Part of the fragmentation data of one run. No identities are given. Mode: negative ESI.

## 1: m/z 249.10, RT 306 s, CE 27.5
mz = [205.14,206.10];
intensity = [999,72];

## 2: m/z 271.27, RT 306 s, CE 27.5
mz = [141.06,143.03,144.09,225.13,226.23,252.18,253.18,254.24];
intensity = [45,146,109,681,254,270,999,181];

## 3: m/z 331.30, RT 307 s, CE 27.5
mz = [313.28,314.29,331.26];
intensity = [999,230,45];

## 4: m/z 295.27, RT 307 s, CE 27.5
mz = [183.09,185.03,186.10,188.99,195.11,196.98,207.14,208.23,209.14,223.14,235.30,236.28,251.16,252.20,277.14,278.19,292.27];
intensity = [98,493,56,101,72,94,392,46,117,49,243,58,265,53,999,193,74];

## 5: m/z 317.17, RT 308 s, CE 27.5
mz = [273.12];
intensity = [999];

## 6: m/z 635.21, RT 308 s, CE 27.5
mz = [244.94,307.12,407.20,408.32,463.39,481.26,482.35,543.25];
intensity = [69,70,999,125,85,255,49,113];

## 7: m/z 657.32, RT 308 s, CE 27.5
mz = [245.00,253.14,329.02,403.03,481.27,482.22,565.18,566.22];
intensity = [340,117,469,74,999,198,480,99];

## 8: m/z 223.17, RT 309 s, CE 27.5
mz = [178.17,179.12,205.11,223.21];
intensity = [72,41,999,572];

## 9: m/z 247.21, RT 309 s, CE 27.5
mz = [149.07,203.12];
intensity = [60,999];

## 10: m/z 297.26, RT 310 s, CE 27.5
mz = [169.11,179.09,197.10,198.21,237.17,251.23,253.15,278.46,279.19,280.19];
intensity = [152,69,332,45,73,135,57,112,999,168];

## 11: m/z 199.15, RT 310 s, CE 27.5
mz = [181.15,199.11];
intensity = [5,999];

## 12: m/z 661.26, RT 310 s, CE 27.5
mz = [245.03,306.93,433.27,434.25,489.25,507.27,508.40,569.19];
intensity = [80,74,999,157,96,217,57,124];

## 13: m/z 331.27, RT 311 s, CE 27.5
mz = [279.24,313.37,314.29];
intensity = [44,999,154];

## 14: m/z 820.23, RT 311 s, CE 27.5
mz = [419.33,659.64,671.46,672.63,673.50,697.61,698.90,699.54,700.44,743.46,757.86,758.61];
intensity = [45,77,58,49,299,88,238,999,225,205,86,548];

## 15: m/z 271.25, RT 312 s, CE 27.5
mz = [98.97,155.09,225.20,226.16,235.17,251.17,252.11,253.20,254.16];
intensity = [60,184,999,184,149,160,97,276,53];

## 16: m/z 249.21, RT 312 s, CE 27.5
mz = [151.20,205.15,231.11];
intensity = [49,999,151];

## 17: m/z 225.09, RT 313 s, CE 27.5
mz = [83.02,181.15,207.20,225.16];
intensity = [5,6,29,999];

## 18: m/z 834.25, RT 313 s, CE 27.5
mz = [241.04,253.33,281.16,297.13,389.23,390.16,417.28,551.37,552.39,553.30,569.40,579.32,580.36,597.50,699.54,700.59,742.78,770.61];
intensity = [194,292,677,246,294,103,668,521,214,153,134,999,233,171,161,117,119,111];

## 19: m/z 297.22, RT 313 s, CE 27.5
mz = [138.98,155.08,182.98,184.07,197.05,198.09,233.23,253.18,254.27,279.12,297.18];
intensity = [71,76,999,140,45,74,51,352,48,42,176];

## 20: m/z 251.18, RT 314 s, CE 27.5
mz = [205.40,206.17,207.22,232.12,248.17];
intensity = [179,999,84,130,61];

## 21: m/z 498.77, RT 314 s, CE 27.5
mz = [249.20,351.24,417.40,425.42,426.43,427.42,436.29,437.29,440.89,453.17,454.66,455.52,461.48,465.57,467.41,479.50,480.33,481.39];
intensity = [696,323,187,855,638,189,194,167,219,233,164,180,297,200,280,326,172,999];

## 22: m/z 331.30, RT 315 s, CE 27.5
mz = [313.37,314.26];
intensity = [999,147];

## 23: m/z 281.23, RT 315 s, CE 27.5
mz = [96.92,99.01,149.00,165.23,181.43,219.25,221.12,236.54,237.28,248.22,251.02,262.20,263.18,264.26,281.24];
intensity = [44,34,36,36,28,55,27,147,60,48,78,57,680,164,999];

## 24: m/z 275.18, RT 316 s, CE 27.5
mz = [177.16,231.18,257.19];
intensity = [132,999,60];

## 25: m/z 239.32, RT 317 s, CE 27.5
mz = [202.97,221.21,222.23,239.16];
intensity = [5,101,18,999];

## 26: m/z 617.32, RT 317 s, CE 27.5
mz = [223.02,241.04,257.19,301.20,302.21,315.00,316.14,437.23,438.27];
intensity = [69,402,275,980,170,691,72,999,181];

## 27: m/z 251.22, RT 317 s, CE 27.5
mz = [231.20,233.11,234.12,251.12];
intensity = [43,999,188,132];

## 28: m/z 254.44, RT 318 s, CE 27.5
mz = [182.86,197.16,199.35,209.12,211.33,225.05,226.13,233.19,234.35,235.32,238.09,254.39];
intensity = [6,13,10,18,15,9,12,83,141,117,67,999];

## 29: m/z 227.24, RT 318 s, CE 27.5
mz = [209.17,227.14];
intensity = [25,999];

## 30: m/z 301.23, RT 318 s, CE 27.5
mz = [203.15,257.17];
intensity = [49,999];

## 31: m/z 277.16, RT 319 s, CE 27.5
mz = [179.20,233.24,234.26,259.17];
intensity = [71,999,42,286];

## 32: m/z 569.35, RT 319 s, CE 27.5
mz = [240.98,253.19,254.21,314.98,389.23,390.15];
intensity = [517,999,181,566,842,110];

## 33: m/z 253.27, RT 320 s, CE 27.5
mz = [97.09,183.48,209.31,217.26,233.31,235.14,236.16,253.16];
intensity = [12,12,15,11,24,260,32,999];

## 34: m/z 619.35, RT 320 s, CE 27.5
mz = [240.90,259.24,303.22,304.22,315.02,316.04,439.22,440.25];
intensity = [325,106,999,196,456,51,659,116];

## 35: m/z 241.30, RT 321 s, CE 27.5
mz = [223.27,224.08,241.27];
intensity = [62,10,999];

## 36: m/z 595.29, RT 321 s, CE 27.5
mz = [222.99,240.95,279.26,280.26,315.04,316.13,415.21,416.22];
intensity = [41,387,999,161,466,44,729,105];

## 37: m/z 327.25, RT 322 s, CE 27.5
mz = [191.16,283.24];
intensity = [87,999];

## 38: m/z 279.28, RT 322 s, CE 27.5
mz = [243.26,261.16,262.29];
intensity = [42,999,239];

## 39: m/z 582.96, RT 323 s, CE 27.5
mz = [279.19,280.26];
intensity = [999,134];

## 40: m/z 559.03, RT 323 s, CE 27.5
mz = [427.37,428.45];
intensity = [999,331];

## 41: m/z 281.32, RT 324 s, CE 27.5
mz = [262.26,263.35];
intensity = [999,119];

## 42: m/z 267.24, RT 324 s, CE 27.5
mz = [124.97,180.67,195.91,230.96,232.24,247.34,249.17,250.43,267.29];
intensity = [22,26,30,22,16,94,372,127,999];

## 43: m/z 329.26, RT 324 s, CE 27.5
mz = [231.26,285.25,286.43,311.33];
intensity = [66,999,58,51];

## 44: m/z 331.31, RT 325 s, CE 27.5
mz = [232.30,285.40,286.28,287.35,312.46,313.21,314.23];
intensity = [60,92,999,128,88,598,143];

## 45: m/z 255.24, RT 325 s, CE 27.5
mz = [237.20,238.21,255.17];
intensity = [134,60,999];

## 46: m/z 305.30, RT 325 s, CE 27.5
mz = [207.24,261.22,262.27,287.26,288.30,303.34];
intensity = [40,999,99,264,60,55];

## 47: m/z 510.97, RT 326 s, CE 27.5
mz = [227.13,228.00,255.33,281.25,282.44,283.15,284.11,409.12,423.30,424.44,436.34,453.48,467.43,474.45,478.34,479.32,491.77,496.39];
intensity = [760,207,497,886,999,455,257,251,298,294,187,157,262,122,141,655,131,470];

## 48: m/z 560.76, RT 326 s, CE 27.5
mz = [427.42,428.40,429.45];
intensity = [999,301,102];

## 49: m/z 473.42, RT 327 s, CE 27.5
mz = [205.13,206.18,267.11,443.31,444.40,457.29,458.34,459.37,473.34];
intensity = [583,81,135,116,43,688,505,102,999];

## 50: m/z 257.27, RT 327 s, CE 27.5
mz = [225.17,238.25,239.14,257.11];
intensity = [76,999,254,283];

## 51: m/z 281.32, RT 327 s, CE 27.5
mz = [261.26,263.33,264.47,281.27];
intensity = [41,683,90,999];

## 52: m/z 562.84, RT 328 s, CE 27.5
mz = [257.53,281.28,297.29,309.28,325.44,334.29,352.27,428.42,429.18,430.46,431.49,504.20,519.44,532.55,533.65,534.76,546.48,562.54];
intensity = [163,185,826,111,999,141,274,136,547,509,216,137,202,416,497,130,280,307];

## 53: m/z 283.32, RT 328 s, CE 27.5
mz = [184.24,264.24,265.24,283.32];
intensity = [49,999,50,150];

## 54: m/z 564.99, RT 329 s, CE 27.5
mz = [281.24,282.21];
intensity = [999,101];

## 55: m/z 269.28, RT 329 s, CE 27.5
mz = [251.28,252.27,269.19];
intensity = [306,42,999];

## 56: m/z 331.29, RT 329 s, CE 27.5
mz = [233.23,287.28,288.27,313.22,314.34,331.33];
intensity = [75,425,75,999,255,43];

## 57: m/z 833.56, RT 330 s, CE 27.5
mz = [241.00,255.33,256.32,279.24,280.21,297.13,391.20,392.29,415.18,553.27,554.32,571.37,577.28,578.32,699.54,700.66,741.61,742.57];
intensity = [179,461,51,238,47,158,573,86,102,999,216,237,210,53,116,66,98,61];

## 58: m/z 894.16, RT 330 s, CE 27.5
mz = [747.50,773.45,774.36,832.46,833.47,834.56];
intensity = [269,266,65,999,117,193];

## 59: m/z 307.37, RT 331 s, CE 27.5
mz = [263.12,275.25,289.29,290.40];
intensity = [54,49,999,248];

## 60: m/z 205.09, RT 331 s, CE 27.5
mz = [189.07,190.16,205.17];
intensity = [35,7,999];

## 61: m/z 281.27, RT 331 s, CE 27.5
mz = [261.37,262.55,263.24,264.34,281.32];
intensity = [49,145,999,151,351];

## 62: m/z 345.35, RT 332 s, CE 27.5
mz = [313.30,314.27,331.36];
intensity = [999,222,48];

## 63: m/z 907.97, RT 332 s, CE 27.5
mz = [397.40,538.48,562.33,579.98,601.43,759.25,771.72,782.13,785.60,830.69,835.58,844.54,845.59,856.70,862.26,870.58,874.92,892.87];
intensity = [203,239,277,619,220,420,267,268,649,520,252,999,432,448,197,261,300,669];

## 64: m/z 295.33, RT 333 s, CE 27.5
mz = [153.24,181.07,183.18,189.03,213.16,222.26,237.21,252.12,265.21,266.14,267.15,277.27,278.19,280.33,281.51,282.57,293.20,295.31];
intensity = [54,67,72,63,52,94,309,118,77,65,81,999,131,55,147,52,89,598];

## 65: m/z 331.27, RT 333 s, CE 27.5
mz = [313.23,314.25,331.24];
intensity = [999,229,49];

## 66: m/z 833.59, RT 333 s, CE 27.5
mz = [240.98,255.17,256.26,279.30,297.07,391.25,392.38,415.25,553.27,554.35,571.29,577.35,699.55,700.66,701.58,741.60,742.58,743.62];
intensity = [194,437,68,193,156,561,120,101,999,194,233,214,297,179,65,237,196,90];

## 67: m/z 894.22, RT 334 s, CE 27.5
mz = [747.49,773.51,774.51,817.34,832.40];
intensity = [255,311,72,49,999];

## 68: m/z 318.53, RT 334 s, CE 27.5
mz = [247.06,274.18,297.45,298.51,299.49];
intensity = [49,61,113,999,102];

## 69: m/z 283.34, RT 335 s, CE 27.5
mz = [155.18,174.11,264.06,265.32,266.26,283.35];
intensity = [35,64,62,603,52,999];

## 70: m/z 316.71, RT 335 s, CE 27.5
mz = [143.22,296.50,297.47,298.63];
intensity = [40,131,999,101];

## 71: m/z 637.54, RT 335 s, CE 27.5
mz = [317.38,318.41,505.35,506.47];
intensity = [999,896,169,59];

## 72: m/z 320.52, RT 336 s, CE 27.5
mz = [299.49,300.46];
intensity = [999,59];

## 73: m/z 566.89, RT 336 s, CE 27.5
mz = [293.31,311.37,312.63,321.34,336.32,337.35,339.51,352.37,364.35,518.60,519.65,522.19,533.73,534.58,535.73,547.57,548.56,549.53];
intensity = [108,399,110,139,551,201,222,226,503,494,198,190,129,999,366,109,158,189];

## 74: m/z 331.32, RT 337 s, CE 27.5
mz = [313.33,314.23];
intensity = [999,152];

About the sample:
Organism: Rattus norvegicus
Acquired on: Thermo Q Exactive Orbitrap
This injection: material: brain tissue; method: negative mode, reversed phase C18-PFP; chromatography: Reversed phase; ACE Excel 2 C18-PFP (100 x 2.1mm, 2um)
Data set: Cocaine administration and withdrawal
Repository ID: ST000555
